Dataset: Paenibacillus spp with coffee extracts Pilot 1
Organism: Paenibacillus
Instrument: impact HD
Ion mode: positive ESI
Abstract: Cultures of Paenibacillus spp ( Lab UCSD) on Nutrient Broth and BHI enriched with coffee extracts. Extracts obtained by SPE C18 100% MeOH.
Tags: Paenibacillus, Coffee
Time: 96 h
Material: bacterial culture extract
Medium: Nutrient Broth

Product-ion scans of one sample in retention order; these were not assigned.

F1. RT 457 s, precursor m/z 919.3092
254.965 ... 4
438.286 ... 3
467.301 ... 4
874.590 ... 3
874.852 ... 3
883.611 ... 3
883.858 ... 5
884.376 ... 5
898.879 ... 3
919.308 ... 100

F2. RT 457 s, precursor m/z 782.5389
738.759 ... 38
767.530 ... 33
767.782 ... 55
768.029 ... 52
768.286 ... 31
779.030 ... 65
779.285 ... 60
779.532 ... 72
779.781 ... 51
782.538 ... 100

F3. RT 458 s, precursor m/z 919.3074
157.077 ... 3
186.970 ... 5
254.966 ... 9
496.322 ... 3
883.605 ... 4
883.865 ... 6
884.120 ... 7
884.365 ... 7
898.374 ... 4
919.308 ... 100

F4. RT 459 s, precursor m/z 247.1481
107.025 ... 6
124.054 ... 100
125.059 ... 10
148.056 ... 20
165.090 ... 5
184.863 ... 13

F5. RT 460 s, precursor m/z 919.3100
186.972 ... 5
254.966 ... 3
268.981 ... 4
438.282 ... 3
641.436 ... 3
883.863 ... 4
884.110 ... 4
884.361 ... 5
911.630 ... 3
919.309 ... 100

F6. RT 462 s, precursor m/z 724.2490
685.438 ... 100
686.443 ... 40
687.446 ... 7
709.487 ... 8
709.740 ... 10
709.985 ... 9
720.745 ... 13
720.992 ... 12
721.248 ... 7
724.249 ... 44

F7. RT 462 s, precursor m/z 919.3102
186.969 ... 4
254.963 ... 6
467.304 ... 3
874.609 ... 4
883.861 ... 4
884.122 ... 4
884.375 ... 4
898.368 ... 6
898.631 ... 3
919.310 ... 100

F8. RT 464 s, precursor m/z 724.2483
685.438 ... 100
686.440 ... 46
687.445 ... 8
709.484 ... 8
709.737 ... 13
709.986 ... 10
720.744 ... 11
720.993 ... 10
721.244 ... 10
724.248 ... 59

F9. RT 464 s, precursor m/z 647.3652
104.955 ... 1
166.982 ... 1
172.952 ... 2
176.038 ... 1
184.863 ... 3
186.972 ... 2
254.964 ... 1
266.874 ... 1
268.982 ... 1
647.364 ... 100

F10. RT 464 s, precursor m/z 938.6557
268.983 ... 9
883.865 ... 7
884.101 ... 7
898.629 ... 7
918.973 ... 33
919.310 ... 30
919.637 ... 22
919.977 ... 15
920.312 ... 15
938.657 ... 100

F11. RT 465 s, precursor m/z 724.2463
685.438 ... 100
686.440 ... 35
687.441 ... 6
709.484 ... 7
709.735 ... 13
709.982 ... 9
720.743 ... 13
720.996 ... 11
721.246 ... 7
724.246 ... 54

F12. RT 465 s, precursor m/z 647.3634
104.954 ... 2
132.955 ... 2
172.955 ... 2
176.988 ... 2
184.865 ... 3
186.970 ... 5
268.980 ... 2
608.420 ... 5
609.417 ... 2
647.364 ... 100

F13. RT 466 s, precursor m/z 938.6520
467.307 ... 6
496.324 ... 7
670.964 ... 6
898.388 ... 9
918.972 ... 22
919.310 ... 40
919.643 ... 31
919.974 ... 12
920.317 ... 7
938.652 ... 100

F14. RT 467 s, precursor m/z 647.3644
104.957 ... 4
172.955 ... 3
176.040 ... 2
184.865 ... 2
186.971 ... 4
254.965 ... 2
268.983 ... 3
608.420 ... 13
609.421 ... 5
647.365 ... 100

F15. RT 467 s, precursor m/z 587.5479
104.957 ... 9
172.954 ... 4
176.039 ... 3
176.987 ... 2
184.865 ... 4
186.970 ... 8
519.259 ... 21
520.261 ... 8
585.535 ... 4
587.547 ... 100

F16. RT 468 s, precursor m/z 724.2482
685.437 ... 100
686.443 ... 40
687.443 ... 7
709.486 ... 8
709.738 ... 8
709.984 ... 7
720.745 ... 10
720.992 ... 14
721.244 ... 9
724.246 ... 55

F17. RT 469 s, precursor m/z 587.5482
104.957 ... 8
172.954 ... 4
176.039 ... 3
176.988 ... 2
184.865 ... 5
186.970 ... 8
474.302 ... 2
519.257 ... 21
520.259 ... 7
587.548 ... 100

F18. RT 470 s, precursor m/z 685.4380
104.956 ... 1
184.865 ... 1
186.970 ... 2
268.982 ... 1
519.258 ... 5
520.259 ... 1
608.417 ... 1
647.367 ... 2
648.365 ... 1
685.438 ... 100

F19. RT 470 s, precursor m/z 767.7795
685.437 ... 55
686.441 ... 23
709.486 ... 8
709.736 ... 8
723.995 ... 27
724.246 ... 30
724.496 ... 27
724.750 ... 19
724.998 ... 14
767.779 ... 100

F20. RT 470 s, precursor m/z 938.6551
254.964 ... 7
268.981 ... 5
438.276 ... 6
898.628 ... 7
898.872 ... 9
918.972 ... 23
919.312 ... 29
919.641 ... 28
919.972 ... 10
938.654 ... 100

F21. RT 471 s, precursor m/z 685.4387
104.957 ... 1
172.954 ... 1
186.972 ... 1
268.982 ... 1
519.258 ... 3
520.259 ... 1
608.424 ... 1
647.366 ... 2
685.439 ... 100

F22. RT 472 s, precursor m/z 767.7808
685.438 ... 58
686.443 ... 22
687.440 ... 9
709.735 ... 9
723.998 ... 21
724.253 ... 42
724.499 ... 28
724.749 ... 22
725.001 ... 14
767.779 ... 100

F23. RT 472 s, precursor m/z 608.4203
104.957 ... 5
172.951 ... 2
184.867 ... 6
186.972 ... 5
214.950 ... 1
228.963 ... 4
254.965 ... 1
268.983 ... 3
605.397 ... 1
608.420 ... 100

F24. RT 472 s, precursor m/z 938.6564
254.965 ... 7
768.030 ... 6
898.369 ... 11
898.647 ... 6
918.972 ... 29
919.318 ... 36
919.639 ... 30
919.971 ... 15
920.313 ... 9
938.659 ... 100

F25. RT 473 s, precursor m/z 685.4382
104.956 ... 1
184.863 ... 1
186.969 ... 2
228.962 ... 1
268.981 ... 1
519.260 ... 3
520.264 ... 1
608.417 ... 1
647.366 ... 1
685.438 ... 100

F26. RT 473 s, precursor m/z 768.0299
685.437 ... 67
686.442 ... 22
723.995 ... 23
724.248 ... 25
724.499 ... 32
724.744 ... 22
724.996 ... 12
749.767 ... 7
765.161 ... 7
768.030 ... 100

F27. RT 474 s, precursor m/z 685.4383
104.957 ... 1
172.952 ... 1
176.040 ... 1
186.971 ... 1
519.257 ... 3
520.262 ... 1
608.424 ... 1
685.438 ... 100

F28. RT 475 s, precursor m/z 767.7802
685.437 ... 67
686.443 ... 30
687.444 ... 10
724.000 ... 23
724.248 ... 44
724.498 ... 44
724.744 ... 23
724.999 ... 11
750.009 ... 11
767.782 ... 100

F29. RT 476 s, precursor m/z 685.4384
104.956 ... 1
184.863 ... 1
186.971 ... 1
254.966 ... 1
519.259 ... 3
520.264 ... 1
685.437 ... 100

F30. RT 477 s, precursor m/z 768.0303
685.437 ... 64
686.439 ... 19
687.447 ... 6
723.994 ... 23
724.247 ... 33
724.497 ... 25
724.747 ... 15
725.002 ... 9
750.020 ... 7
768.030 ... 100

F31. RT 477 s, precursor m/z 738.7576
695.230 ... 29
695.471 ... 27
720.742 ... 27
723.993 ... 49
724.246 ... 58
724.500 ... 43
735.253 ... 58
735.504 ... 100
735.757 ... 53
738.755 ... 80

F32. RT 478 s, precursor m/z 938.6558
409.260 ... 9
467.301 ... 7
883.874 ... 8
898.373 ... 10
898.866 ... 7
918.984 ... 13
919.308 ... 31
919.642 ... 32
919.981 ... 14
938.658 ... 100

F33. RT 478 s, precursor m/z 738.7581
695.471 ... 25
723.999 ... 34
724.243 ... 58
724.499 ... 36
734.996 ... 19
735.257 ... 55
735.506 ... 80
735.756 ... 42
736.013 ... 19
738.758 ... 100

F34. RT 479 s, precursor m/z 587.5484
104.957 ... 9
175.008 ... 3
176.038 ... 6
184.865 ... 4
186.970 ... 8
519.260 ... 27
520.263 ... 7
585.450 ... 9
585.527 ... 3
587.546 ... 100

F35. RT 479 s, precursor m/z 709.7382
495.263 ... 6
551.324 ... 6
607.394 ... 6
663.454 ... 11
694.977 ... 9
695.227 ... 12
695.479 ... 7
695.729 ... 4
706.484 ... 4
709.738 ... 100

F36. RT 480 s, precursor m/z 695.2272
104.956 ... 4
176.040 ... 4
186.971 ... 6
214.947 ... 4
228.962 ... 8
235.968 ... 4
268.984 ... 6
496.829 ... 4
554.361 ... 4
695.225 ... 100

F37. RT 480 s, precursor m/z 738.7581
695.230 ... 31
720.742 ... 23
723.999 ... 23
724.250 ... 48
724.499 ... 28
735.255 ... 61
735.508 ... 70
735.757 ... 35
736.010 ... 20
738.756 ... 100

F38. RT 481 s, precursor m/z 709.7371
495.259 ... 4
551.331 ... 8
607.388 ... 11
663.454 ... 10
694.975 ... 8
695.224 ... 14
695.477 ... 10
695.726 ... 4
706.236 ... 6
709.736 ... 100

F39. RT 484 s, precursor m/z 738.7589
695.472 ... 27
723.997 ... 56
724.248 ... 77
724.497 ... 65
724.750 ... 31
735.253 ... 72
735.504 ... 93
735.754 ... 71
736.006 ... 28
738.758 ... 100

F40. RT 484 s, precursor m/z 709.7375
186.970 ... 5
495.264 ... 5
551.323 ... 6
607.391 ... 11
663.453 ... 9
694.976 ... 12
695.223 ... 8
695.477 ... 8
695.728 ... 6
709.737 ... 100

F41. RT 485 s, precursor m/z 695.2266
172.955 ... 5
176.037 ... 6
186.972 ... 7
228.963 ... 7
235.970 ... 5
268.979 ... 15
409.259 ... 5
438.279 ... 5
554.371 ... 6
695.229 ... 100

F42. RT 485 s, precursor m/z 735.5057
694.978 ... 28
695.226 ... 50
695.477 ... 27
720.739 ... 30
720.990 ... 26
723.999 ... 28
731.747 ... 31
731.994 ... 50
732.255 ... 61
735.503 ... 100

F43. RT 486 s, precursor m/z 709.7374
228.963 ... 4
551.325 ... 8
607.390 ... 9
663.454 ... 6
664.457 ... 4
694.976 ... 6
695.225 ... 6
695.472 ... 5
706.489 ... 3
709.738 ... 100

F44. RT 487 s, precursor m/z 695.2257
104.956 ... 5
176.039 ... 4
186.971 ... 12
228.964 ... 6
254.964 ... 6
268.982 ... 7
496.828 ... 3
525.345 ... 3
679.472 ... 3
695.224 ... 100

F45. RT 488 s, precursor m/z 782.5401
738.756 ... 26
767.527 ... 27
767.781 ... 41
768.024 ... 37
768.280 ... 30
779.031 ... 30
779.283 ... 61
779.531 ... 43
779.781 ... 27
782.540 ... 100

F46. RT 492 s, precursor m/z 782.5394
738.761 ... 36
767.529 ... 30
767.781 ... 33
768.028 ... 41
768.280 ... 32
779.031 ... 26
779.282 ... 47
779.536 ... 46
779.780 ... 41
782.540 ... 100

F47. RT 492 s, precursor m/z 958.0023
268.979 ... 5
438.277 ... 5
583.892 ... 8
884.120 ... 6
938.316 ... 28
938.654 ... 22
938.994 ... 24
939.324 ... 13
954.000 ... 6
958.001 ... 100

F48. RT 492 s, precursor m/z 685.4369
519.259 ... 1
685.436 ... 100

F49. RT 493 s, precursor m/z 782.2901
724.242 ... 23
738.754 ... 24
767.525 ... 24
767.778 ... 27
768.029 ... 37
779.024 ... 28
779.284 ... 56
779.531 ... 63
779.779 ... 23
782.287 ... 100

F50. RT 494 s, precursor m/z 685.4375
685.437 ... 100

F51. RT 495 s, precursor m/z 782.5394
724.251 ... 17
738.761 ... 23
767.528 ... 20
768.029 ... 18
768.281 ... 18
779.036 ... 26
779.283 ... 37
779.537 ... 29
779.783 ... 20
782.541 ... 100

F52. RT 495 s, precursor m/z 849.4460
104.956 ... 4
186.970 ... 3
685.437 ... 100
686.441 ... 41
687.446 ... 11

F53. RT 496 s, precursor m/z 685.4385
685.438 ... 100

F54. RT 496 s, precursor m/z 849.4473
104.957 ... 3
186.970 ... 3
685.438 ... 100
686.442 ... 45
687.443 ... 11

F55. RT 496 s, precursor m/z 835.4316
173.052 ... 3
685.438 ... 100
686.440 ... 50
687.443 ... 14

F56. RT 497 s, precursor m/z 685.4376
685.437 ... 100

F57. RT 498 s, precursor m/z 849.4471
104.957 ... 3
186.970 ... 4
685.438 ... 100
686.440 ... 47
687.443 ... 10

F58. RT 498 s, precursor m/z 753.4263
88.073 ... 6
685.437 ... 100
686.441 ... 40
687.442 ... 10
688.449 ... 2
709.484 ... 3
709.734 ... 5
709.986 ... 3
710.237 ... 2
735.500 ... 3

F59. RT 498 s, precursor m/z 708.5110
495.261 ... 41
496.264 ... 12
551.327 ... 82
552.328 ... 30
553.326 ... 11
607.391 ... 100
608.395 ... 39
663.454 ... 95
664.458 ... 51
665.460 ... 19

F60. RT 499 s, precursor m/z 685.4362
685.436 ... 100

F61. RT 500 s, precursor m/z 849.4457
104.956 ... 3
186.969 ... 3
685.436 ... 100
686.439 ... 40
687.443 ... 11

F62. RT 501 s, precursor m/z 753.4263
88.073 ... 6
685.437 ... 100
686.440 ... 45
687.441 ... 14
709.485 ... 3
709.982 ... 2
749.758 ... 3
750.262 ... 3

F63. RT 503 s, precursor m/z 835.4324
175.008 ... 2
685.438 ... 100
686.441 ... 45
687.446 ... 11
688.449 ... 2

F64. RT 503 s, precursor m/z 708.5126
495.262 ... 47
496.269 ... 18
551.327 ... 65
552.333 ... 35
607.392 ... 100
608.395 ... 31
609.395 ... 12
663.454 ... 81
664.459 ... 39
665.463 ... 11

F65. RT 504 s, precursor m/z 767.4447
102.091 ... 8
685.439 ... 100
686.443 ... 54
687.446 ... 12
724.502 ... 3

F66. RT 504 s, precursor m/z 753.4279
88.074 ... 5
685.438 ... 100
686.442 ... 48
687.446 ... 11

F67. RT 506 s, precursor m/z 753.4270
88.074 ... 5
685.438 ... 100
686.443 ... 48
687.446 ... 11
688.450 ... 2

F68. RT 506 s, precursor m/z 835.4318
175.009 ... 3
685.438 ... 100
686.441 ... 47
687.444 ... 11

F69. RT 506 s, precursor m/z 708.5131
495.261 ... 37
496.265 ... 11
551.327 ... 73
552.330 ... 26
607.389 ... 100
608.395 ... 35
609.396 ... 11
663.455 ... 87
664.459 ... 44
665.463 ... 8

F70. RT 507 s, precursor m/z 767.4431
102.091 ... 5
685.438 ... 100
686.441 ... 48
687.442 ... 12
724.246 ... 4
724.496 ... 2

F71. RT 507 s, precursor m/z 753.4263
88.074 ... 5
685.438 ... 100
686.441 ... 49
687.443 ... 13
688.449 ... 2
709.730 ... 2
738.511 ... 2
749.761 ... 2
750.011 ... 3
750.274 ... 2

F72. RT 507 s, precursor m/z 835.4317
173.052 ... 3
175.008 ... 3
685.438 ... 100
686.441 ... 42
687.443 ... 11

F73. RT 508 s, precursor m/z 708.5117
495.262 ... 43
496.264 ... 20
551.328 ... 88
552.329 ... 47
607.390 ... 100
608.391 ... 57
609.398 ... 11
663.454 ... 97
664.457 ... 59
665.458 ... 11

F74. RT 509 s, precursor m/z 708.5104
439.197 ... 10
495.262 ... 43
496.267 ... 21
551.327 ... 87
552.337 ... 21
607.392 ... 100
608.395 ... 42
663.455 ... 88
664.457 ... 53
665.457 ... 10

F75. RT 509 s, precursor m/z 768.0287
102.091 ... 4
685.438 ... 100
686.440 ... 35
687.443 ... 10
723.998 ... 3
724.250 ... 5
724.497 ... 5
724.752 ... 3
768.029 ... 11

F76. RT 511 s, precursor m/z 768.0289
102.091 ... 6
685.439 ... 100
686.443 ... 39
687.445 ... 9
723.998 ... 10
724.250 ... 13
724.499 ... 11
724.748 ... 6
724.996 ... 3
768.028 ... 22

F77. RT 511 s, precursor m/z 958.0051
467.308 ... 8
583.900 ... 7
612.912 ... 10
670.973 ... 7
938.317 ... 17
938.661 ... 27
938.984 ... 22
939.322 ... 20
939.660 ... 7
958.002 ... 100

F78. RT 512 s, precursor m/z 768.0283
102.091 ... 7
685.436 ... 100
686.440 ... 37
687.446 ... 13
723.996 ... 11
724.250 ... 18
724.499 ... 16
724.750 ... 6
750.021 ... 4
768.028 ... 30

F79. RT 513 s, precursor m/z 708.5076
104.956 ... 22
438.282 ... 23
495.261 ... 57
496.266 ... 23
551.330 ... 100
552.332 ... 34
607.389 ... 96
608.393 ... 69
663.457 ... 88
664.460 ... 62

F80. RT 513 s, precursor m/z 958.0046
467.806 ... 11
685.445 ... 10
899.623 ... 7
938.327 ... 23
938.654 ... 33
938.985 ... 24
939.322 ... 14
954.004 ... 13
954.342 ... 13
958.000 ... 100

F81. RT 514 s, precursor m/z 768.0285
102.091 ... 7
685.436 ... 100
686.439 ... 36
687.449 ... 8
709.737 ... 6
723.996 ... 18
724.244 ... 17
724.501 ... 19
724.754 ... 11
768.027 ... 43

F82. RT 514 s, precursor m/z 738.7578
720.742 ... 15
723.988 ... 24
724.243 ... 39
724.497 ... 30
724.750 ... 29
735.256 ... 56
735.504 ... 56
735.754 ... 35
736.008 ... 18
738.758 ... 100

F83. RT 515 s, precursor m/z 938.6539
215.122 ... 6
278.173 ... 5
583.385 ... 6
583.891 ... 6
612.404 ... 5
685.436 ... 8
898.630 ... 5
898.884 ... 5
919.309 ... 5
938.658 ... 100

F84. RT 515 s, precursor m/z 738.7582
723.993 ... 29
724.247 ... 41
724.500 ... 43
724.745 ... 16
735.003 ... 13
735.254 ... 43
735.504 ... 52
735.753 ... 32
736.005 ... 19
738.757 ... 100

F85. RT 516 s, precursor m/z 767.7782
102.091 ... 12
685.436 ... 100
686.442 ... 51
687.442 ... 17
709.986 ... 9
723.998 ... 22
724.246 ... 34
724.498 ... 24
724.746 ... 15
767.779 ... 50

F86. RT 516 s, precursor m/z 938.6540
278.174 ... 6
409.261 ... 8
438.280 ... 7
496.323 ... 7
612.415 ... 5
641.438 ... 6
670.955 ... 5
685.434 ... 8
757.523 ... 5
938.655 ... 100

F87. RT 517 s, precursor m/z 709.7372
495.261 ... 8
496.266 ... 4
551.328 ... 9
552.326 ... 3
559.516 ... 7
607.391 ... 12
608.394 ... 5
663.453 ... 11
664.459 ... 5
709.737 ... 100

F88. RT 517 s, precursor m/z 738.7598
720.745 ... 14
723.998 ... 36
724.246 ... 43
724.499 ... 27
724.750 ... 21
735.253 ... 33
735.506 ... 48
735.762 ... 26
736.003 ... 14
738.760 ... 100

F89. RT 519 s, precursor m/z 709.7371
495.263 ... 3
496.335 ... 3
551.327 ... 8
552.333 ... 3
559.518 ... 7
607.391 ... 8
612.421 ... 3
663.458 ... 10
664.463 ... 4
709.735 ... 100

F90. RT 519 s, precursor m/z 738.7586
720.742 ... 15
723.993 ... 36
724.244 ... 54
724.500 ... 42
724.748 ... 24
735.255 ... 57
735.504 ... 68
735.757 ... 45
736.010 ... 15
738.757 ... 100

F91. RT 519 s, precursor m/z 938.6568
467.301 ... 5
467.806 ... 3
583.396 ... 4
583.899 ... 4
685.439 ... 3
758.013 ... 5
898.125 ... 4
898.628 ... 4
898.878 ... 6
938.657 ... 100

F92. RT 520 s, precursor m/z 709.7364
380.241 ... 4
467.305 ... 3
495.260 ... 6
551.327 ... 7
559.518 ... 7
607.390 ... 9
612.416 ... 3
663.455 ... 9
664.459 ... 4
709.736 ... 100

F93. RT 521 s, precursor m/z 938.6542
409.259 ... 3
438.279 ... 4
438.786 ... 4
525.352 ... 4
612.916 ... 4
685.442 ... 4
898.380 ... 6
898.632 ... 4
919.638 ... 4
938.656 ... 100

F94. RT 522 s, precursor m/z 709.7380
409.257 ... 4
495.260 ... 3
525.346 ... 4
551.330 ... 8
552.329 ... 4
559.514 ... 4
607.396 ... 8
663.457 ... 8
664.454 ... 3
709.735 ... 100

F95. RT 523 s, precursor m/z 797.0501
782.289 ... 41
782.539 ... 21
782.789 ... 20
783.047 ... 27
793.290 ... 42
793.545 ... 61
793.794 ... 100
794.045 ... 46
794.295 ... 30
797.053 ... 72

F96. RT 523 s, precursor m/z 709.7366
409.256 ... 4
495.262 ... 6
551.329 ... 6
554.369 ... 5
559.517 ... 4
607.386 ... 6
608.394 ... 4
663.450 ... 8
664.455 ... 5
709.737 ... 100

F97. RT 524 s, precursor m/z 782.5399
724.494 ... 12
724.749 ... 13
738.511 ... 14
738.753 ... 19
739.011 ... 15
768.285 ... 19
779.282 ... 19
779.544 ... 18
779.785 ... 11
782.542 ... 100

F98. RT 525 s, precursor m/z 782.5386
724.245 ... 19
738.506 ... 17
738.755 ... 22
739.010 ... 25
739.253 ... 12
767.780 ... 18
768.028 ... 21
779.277 ... 20
779.529 ... 14
782.538 ... 100

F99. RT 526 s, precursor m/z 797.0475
782.292 ... 29
782.785 ... 29
783.037 ... 19
793.293 ... 40
793.544 ... 82
793.791 ... 100
794.040 ... 45
794.287 ... 33
794.548 ... 17
797.047 ... 83

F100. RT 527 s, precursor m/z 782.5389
724.497 ... 12
738.505 ... 11
738.762 ... 16
739.003 ... 13
739.259 ... 13
767.772 ... 11
768.029 ... 11
779.281 ... 11
779.534 ... 17
782.538 ... 100

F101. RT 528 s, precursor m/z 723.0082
685.437 ... 100
686.440 ... 40
687.445 ... 4
709.736 ... 3
709.986 ... 3
710.239 ... 3
720.492 ... 6
720.746 ... 8
720.995 ... 6
721.242 ... 5

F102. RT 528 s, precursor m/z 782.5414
724.247 ... 13
738.506 ... 18
738.754 ... 18
739.013 ... 14
739.262 ... 10
767.779 ... 15
768.026 ... 11
779.279 ... 17
779.530 ... 13
782.540 ... 100

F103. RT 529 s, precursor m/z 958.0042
496.332 ... 11
670.953 ... 10
699.478 ... 9
938.318 ... 16
938.654 ... 37
938.998 ... 9
939.331 ... 12
954.000 ... 20
954.338 ... 8
958.000 ... 100

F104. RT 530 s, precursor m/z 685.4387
685.438 ... 100

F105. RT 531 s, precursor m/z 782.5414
724.499 ... 9
738.512 ... 9
738.755 ... 23
739.009 ... 14
767.782 ... 11
768.281 ... 11
779.030 ... 15
779.282 ... 13
779.531 ... 14
782.540 ... 100

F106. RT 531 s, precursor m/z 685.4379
685.347 ... 1
685.438 ... 100

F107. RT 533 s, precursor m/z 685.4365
519.257 ... 1
685.436 ... 100

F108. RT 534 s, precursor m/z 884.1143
117.058 ... 14
454.961 ... 15
532.026 ... 14
685.430 ... 14
758.028 ... 16
797.306 ... 16
841.323 ... 15
841.573 ... 18
844.586 ... 15
884.116 ... 100

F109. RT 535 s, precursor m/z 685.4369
519.261 ... 1
685.437 ... 100

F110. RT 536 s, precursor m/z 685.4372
519.255 ... 1
685.437 ... 100

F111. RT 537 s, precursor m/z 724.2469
685.437 ... 100
686.440 ... 39
687.444 ... 7
709.482 ... 4
709.735 ... 7
709.988 ... 5
720.747 ... 4
720.989 ... 5
721.241 ... 3
724.247 ... 52

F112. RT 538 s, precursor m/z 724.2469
685.437 ... 100
686.441 ... 38
687.443 ... 7
709.484 ... 6
709.737 ... 7
709.988 ... 6
710.237 ... 3
720.744 ... 4
720.994 ... 4
724.247 ... 56

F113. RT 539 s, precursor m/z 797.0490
753.269 ... 24
782.288 ... 34
782.792 ... 31
783.034 ... 22
793.296 ... 32
793.545 ... 64
793.790 ... 64
794.042 ... 61
794.300 ... 34
797.048 ... 100

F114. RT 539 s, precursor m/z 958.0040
64.933 ... 7
438.294 ... 6
525.343 ... 9
612.409 ... 6
938.315 ... 14
938.652 ... 30
938.988 ... 32
939.323 ... 16
939.665 ... 6
958.005 ... 100

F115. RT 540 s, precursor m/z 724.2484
685.438 ... 100
686.441 ... 37
687.446 ... 8
709.485 ... 6
709.735 ... 7
709.990 ... 5
710.241 ... 3
720.743 ... 4
720.995 ... 5
724.247 ... 49

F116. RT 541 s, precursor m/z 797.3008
782.290 ... 34
782.540 ... 38
782.789 ... 32
783.039 ... 24
793.295 ... 23
793.544 ... 55
793.794 ... 70
794.042 ... 68
794.297 ... 39
797.301 ... 100

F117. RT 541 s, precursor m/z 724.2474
685.438 ... 100
686.441 ... 39
687.444 ... 7
709.484 ... 5
709.736 ... 10
709.987 ... 4
710.236 ... 3
720.743 ... 3
720.995 ... 6
724.248 ... 52

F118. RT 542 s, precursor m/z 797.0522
782.038 ... 28
782.288 ... 50
782.542 ... 59
782.791 ... 47
793.300 ... 31
793.543 ... 84
793.797 ... 100
794.043 ... 94
794.294 ... 64
797.052 ... 96
